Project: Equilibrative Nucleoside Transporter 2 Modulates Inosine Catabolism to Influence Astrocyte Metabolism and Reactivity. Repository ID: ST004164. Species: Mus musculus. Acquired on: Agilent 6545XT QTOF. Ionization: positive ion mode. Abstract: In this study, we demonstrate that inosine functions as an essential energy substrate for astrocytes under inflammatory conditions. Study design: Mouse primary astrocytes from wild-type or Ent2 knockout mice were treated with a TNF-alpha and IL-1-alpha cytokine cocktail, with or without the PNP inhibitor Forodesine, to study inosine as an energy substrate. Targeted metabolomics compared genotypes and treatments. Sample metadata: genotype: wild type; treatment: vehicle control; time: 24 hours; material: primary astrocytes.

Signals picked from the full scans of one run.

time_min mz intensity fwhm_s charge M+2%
2.48 110.096 9.8e2 23 - -
2.48 209.053 7.2e2 3 - -
2.48 239.222 3.7e2 14 - -
2.48 111.055 2.7e2 4 - -
2.48 204.226 8.5e2 15 - -
2.48 247.074 6.1e2 6 - -
2.48 162.013 6.0e2 2 - -
2.48 172.181 5.6e2 15 - -
2.48 143.154 5.3e2 25 - -
2.48 169.061 4.3e2 2 - -
2.48 156.029 4.0e2 3 - -
2.48 233.059 3.9e2 2 - -
2.48 212.129 2.3e2 3 - -
2.49 69.070 1.3e3 8 - -
2.49 94.041 1.2e3 10 - -
2.49 155.026 1.0e3 4 - -
2.49 292.096 7.5e2 3 - -
2.49 337.141 7.3e2 15 - -
2.49 131.007 5.8e2 9 - -
2.49 275.979 5.8e2 6 - -
2.49 93.034 5.7e2 4 - -
2.49 108.044 5.6e2 20 - -
2.49 231.025 5.5e2 42 - -
2.49 182.003 5.1e2 9 - -
2.49 499.019 4.5e2 3 - -
2.49 297.961 3.8e2 8 - -
2.50 125.015 1.3e3 5 - -
2.50 141.010 8.0e2 9 - -
2.50 87.044 6.9e2 13 - -
2.50 497.021 5.9e2 4 - -
2.50 359.123 4.8e2 10 - -
2.50 57.034 4.2e2 10 - -
2.50 116.050 3.6e2 2 - -
2.50 228.194 3.4e2 12 - -
2.51 198.197 1.1e3 17 - -
2.51 107.049 9.1e2 9 - -
2.51 234.091 5.3e2 6 - -
2.51 108.056 5.2e2 4 - -
2.51 80.050 4.7e2 18 - -
2.51 99.099 4.3e2 16 - -
2.51 148.039 3.9e2 3 - -
2.51 226.107 3.9e2 15 - -
2.51 171.021 3.9e2 5 - -
2.51 172.097 3.3e2 11 - -
2.51 184.180 3.1e2 14 - -
2.51 149.096 2.8e2 3 - -
2.51 189.086 2.7e2 3 - -
2.52 82.065 9.9e2 42 - -
2.52 202.179 7.7e2 45 - -
2.52 155.071 6.4e2 19 - -
2.53 281.988 7.7e2 10 - -
2.53 75.986 4.5e2 9 - -
2.53 228.005 3.7e2 4 - -
2.53 150.058 1.4e3 9 - -
2.53 159.065 1.2e3 10 - -
2.53 180.077 6.7e2 3 - -
2.53 156.077 6.6e2 5 - -
2.53 124.086 5.8e2 40 - -
2.53 140.126 4.5e2 26 - -
2.53 113.115 4.5e2 12 - -
2.53 75.001 4.1e2 7 - -
2.53 73.064 3.1e2 3 - -
2.54 96.056 7.9e2 2 - -
2.54 134.118 5.3e2 9 - -
2.54 237.194 4.4e2 22 - -
2.54 210.196 3.3e2 10 - -
2.54 157.086 3.2e2 2 - -
2.55 228.090 5.0e2 6 - -
2.55 103.039 3.8e2 3 - -
2.55 196.143 3.7e2 9 - -
2.56 116.016 1.2e3 4 - -
2.56 136.063 1.0e3 10 - -
2.56 152.070 7.0e2 25 - -
2.56 205.993 6.3e2 3 - -
2.56 114.092 5.0e2 13 - -
2.56 259.165 4.6e2 3 - -
2.56 116.071 4.4e2 29 - -
2.56 90.110 4.4e2 13 - -
2.56 157.043 3.9e2 2 - -
2.56 169.061 3.7e2 2 - -
2.57 394.120 1.0e3 3 - -
2.57 391.073 4.3e2 2 - -
2.57 451.167 3.7e2 2 - -
2.57 81.913 2.6e2 6 - -
2.58 93.045 1.2e3 3 - -
2.58 217.029 7.9e2 3 - -
2.58 96.068 5.7e2 4 - -
2.58 95.060 1.3e3 4 - -
2.58 266.993 6.6e2 3 - -
2.58 212.101 3.5e2 2 - -
2.58 215.102 3.4e2 2 - -
2.59 277.062 1.4e3 3 - -
2.59 241.079 1.1e3 2 - -
2.59 155.081 8.6e2 2 - -
2.59 124.076 6.8e2 8 - -
2.59 283.069 6.3e2 2 - -
2.59 219.098 6.3e2 2 - -
2.59 144.065 5.1e2 10 - -
2.59 173.092 4.2e2 2 - -
2.59 176.092 4.2e2 11 - -
2.59 137.069 3.4e2 5 - -
2.59 89.059 3.2e2 6 - -
2.59 276.144 3.2e2 2 - -
2.60 128.070 7.8e2 21 - -
2.60 228.094 4.6e2 2 - -
2.60 96.045 3.6e2 12 - -
2.60 243.132 3.3e2 4 - -
2.60 400.350 2.9e2 5 - -
2.61 100.076 1.2e3 9 - -
2.61 96.080 9.0e2 42 - -
2.61 391.284 7.7e2 17 - -
2.61 425.362 7.7e2 19 - -
2.61 85.065 5.1e2 42 - -
2.61 136.072 4.7e2 3 - -
2.61 154.086 4.6e2 40 - -
2.61 83.085 4.1e2 16 - -
2.61 218.113 4.1e2 5 - -
2.61 125.060 3.8e2 9 - -
2.61 165.091 3.4e2 6 - -
2.62 156.139 9.0e2 9 - -
2.62 109.101 8.0e2 11 - -
2.62 113.060 7.6e2 42 - -
2.62 115.076 6.9e2 34 - -
2.62 417.095 6.9e2 17 - -
2.62 127.075 6.6e2 43 - -
2.62 228.194 5.7e2 9 - -
2.62 160.097 4.8e2 4 - -
2.62 447.344 3.9e2 18 - -
2.62 148.097 3.4e2 11 - -
2.62 71.086 2.8e2 2 - -
2.63 88.039 6.0e2 21 - -
2.63 93.034 3.3e2 4 - -
2.63 146.081 2.6e2 4 - -
2.63 143.117 9.6e2 15 - -
2.63 197.176 8.9e2 3 - -
2.63 137.097 7.3e2 11 - -
2.63 228.090 5.4e2 9 - -
2.63 202.105 4.6e2 13 - -
2.63 166.086 4.1e2 13 - -
2.63 194.102 4.0e2 8 - -
2.63 435.105 2.8e2 3 - -
2.63 212.130 2.8e2 4 - -
2.64 169.086 7.3e2 44 - -
2.64 130.086 7.1e2 11 - -
2.64 436.089 6.8e2 15 - -
2.64 117.110 5.0e2 35 - -
2.64 146.118 4.9e2 10 - -
2.64 83.050 4.7e2 16 - -
2.64 88.112 3.8e2 7 - -
2.64 169.133 3.4e2 3 - -
2.64 99.099 3.1e2 3 - -
2.64 227.128 2.8e2 5 - -
2.64 209.154 2.7e2 6 - -
2.65 178.086 8.5e2 10 - -
2.65 99.044 7.9e2 39 - -
2.65 250.987 3.8e2 13 - -
2.65 196.169 3.3e2 10 - -
2.66 114.037 1.1e3 4 - -
2.66 140.069 5.3e2 9 - -
2.66 126.066 4.0e2 6 - -
2.66 304.899 3.4e2 4 - -
2.66 154.124 2.7e2 5 - -
2.67 142.122 5.8e2 19 - -
2.67 112.095 4.1e2 39 - -
2.67 241.002 3.5e2 26 - -
2.67 157.086 2.8e2 5 - -
2.68 225.132 6.4e2 43 - -
2.68 111.055 5.3e2 15 - -
2.68 110.060 3.9e2 9 - -
2.68 226.180 3.2e2 8 - -
2.68 243.043 3.9e2 2 - -
2.68 102.091 3.5e2 5 - -
2.68 212.128 2.9e2 5 - -
2.69 123.055 1.1e3 7 - -
2.69 178.144 5.9e2 2 - -
2.69 102.128 4.1e2 10 - -
2.69 103.124 3.8e2 10 - -
2.70 88.087 5.4e2 2 - -
2.71 155.108 5.4e2 8 - -
2.71 108.057 4.0e2 5 - -
2.71 169.133 3.3e2 8 - -
2.72 195.122 5.1e2 11 - -
2.72 242.133 4.4e2 7 - -
2.72 211.134 4.0e2 7 - -
2.72 413.266 3.5e2 14 - -
2.73 91.054 1.1e3 8 - -
2.73 167.107 9.9e2 43 - -
2.73 88.076 4.8e2 10 - -
2.73 134.098 4.0e2 2 - -
2.73 123.044 1.3e3 7 - -
2.73 398.032 9.0e2 6 - -
2.73 222.113 7.6e2 14 - -
2.73 295.000 7.4e2 8 - -
2.73 119.049 7.2e2 8 - -
2.73 545.028 4.0e2 4 - -
2.73 773.074 3.9e2 2 - -
2.73 449.358 3.3e2 10 - -
2.73 435.987 3.1e2 6 - -
2.73 795.057 2.4e2 2 - -
2.74 251.036 1.1e3 5 - -
2.74 523.047 1.0e3 5 - -
2.74 420.014 8.9e2 8 - -
2.74 163.976 6.1e2 7 - -
2.74 303.185 5.0e2 2 - -
2.74 258.217 4.6e2 3 - -
2.74 81.913 4.5e2 3 - -
2.74 147.044 4.5e2 7 - -
2.74 457.969 3.2e2 4 - -
2.75 108.012 7.7e2 8 - -
2.75 463.978 5.8e2 8 - -
2.75 214.190 5.5e2 4 - -
2.75 273.017 5.4e2 5 - -
2.76 153.091 6.3e2 43 - -
2.76 108.080 5.8e2 42 - -
2.76 127.025 5.3e2 7 - -
2.76 276.101 5.3e2 8 - -
2.76 196.180 4.7e2 2 - -
2.76 128.126 3.4e2 5 - -
2.77 103.955 7.8e2 14 - -
2.77 95.049 5.7e2 8 - -
2.77 441.996 5.2e2 7 - -
2.77 195.138 5.1e2 43 - -
2.77 166.134 4.5e2 4 - -
2.77 359.123 4.2e2 11 - -
2.77 198.087 4.1e2 3 - -
2.78 332.956 7.5e2 8 - -
2.78 55.054 6.5e2 14 - -
2.78 153.138 6.2e2 7 - -
2.78 183.102 5.1e2 42 - -
2.78 222.196 4.9e2 2 - -
2.78 239.222 3.8e2 7 - -
2.78 185.120 2.4e2 3 - -
2.78 316.981 1.1e3 9 - -
2.78 128.018 8.0e2 8 - -
2.79 74.072 6.5e2 2 - -
2.79 148.097 3.2e2 5 - -
2.80 266.233 8.8e2 5 - -
2.80 155.117 7.5e2 2 - -
2.80 208.180 5.5e2 2 - -
2.81 174.160 6.4e2 4 - -
2.81 342.237 4.8e2 13 - -
2.81 335.105 4.6e2 2 - -
2.81 479.952 4.4e2 7 - -
2.81 105.954 3.9e2 8 - -
2.81 142.142 3.8e2 7 - -
2.90 226.091 7.2e2 5 - -
2.91 138.055 1.2e3 4 - -
2.92 241.154 9.6e2 21 - -
2.92 101.008 4.8e2 6 - -
2.92 128.953 1.3e3 11 - -
2.92 177.128 6.4e2 5 - -
2.92 123.044 6.1e2 3 - -
2.92 158.996 5.0e2 8 - -
2.93 182.082 1.2e3 5 - -
2.93 91.054 5.8e2 8 - -
2.93 342.232 4.2e2 2 - -
2.94 104.082 9.8e2 4 - -
2.95 145.050 6.8e2 4 - -
2.96 55.054 6.1e2 19 - -
2.96 144.102 5.9e2 5 - -
2.96 201.101 5.8e2 7 - -
2.96 74.096 4.9e2 8 - -
2.96 421.328 3.5e2 5 - -
2.96 189.018 3.2e2 9 - -
2.96 162.113 3.0e2 3 - -
2.97 227.187 9.4e2 8 - -
2.97 97.065 6.9e2 6 - -
2.97 479.952 3.2e2 4 - -
2.97 130.159 1.0e3 20 - -
2.97 104.071 9.8e2 7 - -
2.97 139.051 5.8e2 6 - -
2.97 152.070 5.6e2 19 - -
2.97 167.107 5.1e2 6 - -
2.97 223.977 4.9e2 6 - -
2.97 95.061 4.3e2 5 - -
2.97 95.086 3.9e2 6 - -
2.97 149.024 3.5e2 3 - -
2.97 288.289 2.9e2 5 - -
2.97 108.080 2.9e2 3 - -
2.97 153.091 2.7e2 4 - -
2.97 113.060 2.6e2 4 - -
2.98 141.065 1.4e3 5 - -
2.98 99.099 5.7e2 20 - -
2.98 124.076 5.4e2 9 - -
2.98 125.071 4.1e2 6 - -
2.98 116.126 3.4e2 3 - -
2.98 99.044 3.2e2 4 - -
2.98 128.070 3.1e2 4 - -
2.98 171.982 3.0e2 4 - -
2.98 114.066 2.8e2 5 - -
2.99 332.956 5.6e2 6 - -
2.99 463.977 5.2e2 7 - -
2.99 361.190 4.5e2 5 - -
2.99 121.102 4.1e2 6 - -
2.99 427.376 2.8e2 4 - -
3.00 316.982 1.0e3 9 - -
3.00 441.995 6.4e2 9 - -
3.00 106.087 5.2e2 13 - -
3.00 81.070 5.1e2 6 - -
3.00 310.966 4.2e2 10 - -
3.00 399.347 3.3e2 3 - -
3.00 82.914 2.8e2 8 - -
3.01 213.207 5.6e2 8 - -
3.01 359.123 5.5e2 12 - -
3.01 457.966 4.0e2 8 - -
3.02 261.088 1.4e3 4 - -
3.02 420.014 1.1e3 7 - -
3.02 131.118 8.0e2 7 - -
3.02 277.062 6.7e2 3 - -
3.02 297.158 3.3e2 2 - -
3.02 692.022 3.9e2 4 - -
3.03 795.056 9.2e2 4 - -
3.03 294.999 7.3e2 8 - -
3.04 560.997 3.0e2 4 - -
3.04 375.098 2.8e2 6 - -
3.05 163.974 1.1e3 4 - -
3.05 626.079 9.1e2 3 - -
3.05 648.060 6.5e2 3 - -
3.05 400.027 3.5e2 2 - -
3.06 273.017 1.0e3 4 - -
3.06 376.050 7.4e2 3 - -
3.06 413.999 5.3e2 6 - -
3.06 539.019 4.6e2 3 - -
3.06 485.429 2.9e2 3 - -
3.07 670.042 7.8e2 4 - -
3.07 288.983 6.0e2 9 - -
3.07 817.038 4.3e2 4 - -
3.07 186.160 9.8e2 6 - -
3.07 545.027 7.2e2 5 - -
3.07 129.102 7.1e2 19 - -
3.07 435.984 4.8e2 8 - -
3.07 567.008 3.3e2 6 - -
3.07 80.050 3.1e2 12 - -
3.07 186.197 3.1e2 7 - -
3.08 271.158 1.0e3 9 - -
3.08 186.087 1.0e3 6 - -
3.08 248.149 5.4e2 8 - -
3.08 332.956 4.2e2 2 - -
3.09 93.057 8.1e2 11 - -
3.09 78.034 4.6e2 9 - -
3.09 245.972 4.0e2 2 - -
3.10 123.055 1.3e3 4 - -
3.10 158.996 5.8e2 9 - -
3.10 123.092 4.1e2 2 - -
3.10 328.222 3.5e2 6 - -
3.10 162.112 2.9e2 4 - -
3.10 110.060 2.8e2 4 - -
3.11 105.954 3.6e2 17 - -
3.12 112.076 1.1e3 8 - -
3.12 102.091 7.9e2 14 - -
3.12 202.180 6.4e2 20 - -
3.12 79.042 4.7e2 9 - -
3.12 125.071 4.4e2 10 - -
3.12 239.223 4.2e2 19 - -
3.12 95.062 4.2e2 11 - -
3.12 237.195 3.5e2 4 - -
3.12 304.168 3.0e2 3 - -
3.13 82.998 1.4e3 11 - -
3.13 100.076 4.9e2 18 - -
3.13 148.097 3.9e2 14 - -
3.13 165.054 3.7e2 3 - -
3.13 117.109 3.3e2 6 - -
3.13 169.133 2.8e2 4 - -
3.14 222.113 7.7e2 20 - -
3.14 204.133 7.2e2 6 - -
3.14 97.065 7.1e2 9 - -
3.14 124.076 5.0e2 2 - -
3.14 229.155 4.5e2 18 - -
3.14 101.060 2.8e2 10 - -
3.15 157.169 7.8e2 11 - -
3.15 77.038 5.3e2 19 - -
3.15 198.086 5.3e2 4 - -
3.15 93.070 5.2e2 15 - -
3.15 143.018 4.4e2 9 - -
3.15 288.289 3.3e2 9 - -
3.16 101.008 4.8e2 10 - -
3.16 56.049 4.3e2 5 - -
3.16 251.982 3.5e2 6 - -
3.16 111.044 3.3e2 5 - -
3.16 84.996 3.3e2 5 - -
3.16 156.077 2.5e2 4 - -
3.17 122.081 1.1e3 9 - -
3.17 83.911 1.0e3 22 - -
3.17 172.181 8.0e2 20 - -
3.17 261.174 6.5e2 11 - -
3.17 75.092 5.4e2 20 - -
3.17 113.060 3.9e2 9 - -
3.17 125.026 3.7e2 9 - -
3.17 421.328 3.6e2 7 - -
3.17 131.053 2.9e2 2 - -
3.17 123.081 7.5e2 10 - -
3.17 109.076 6.3e2 11 - -
3.17 115.076 3.7e2 8 - -
3.17 121.040 3.6e2 9 - -
3.17 140.002 3.5e2 8 - -
3.17 217.118 3.5e2 2 - -
3.17 126.103 3.2e2 2 - -
3.17 118.122 3.0e2 3 - -
3.18 211.069 1.3e3 4 - -
3.18 110.071 9.2e2 9 - -
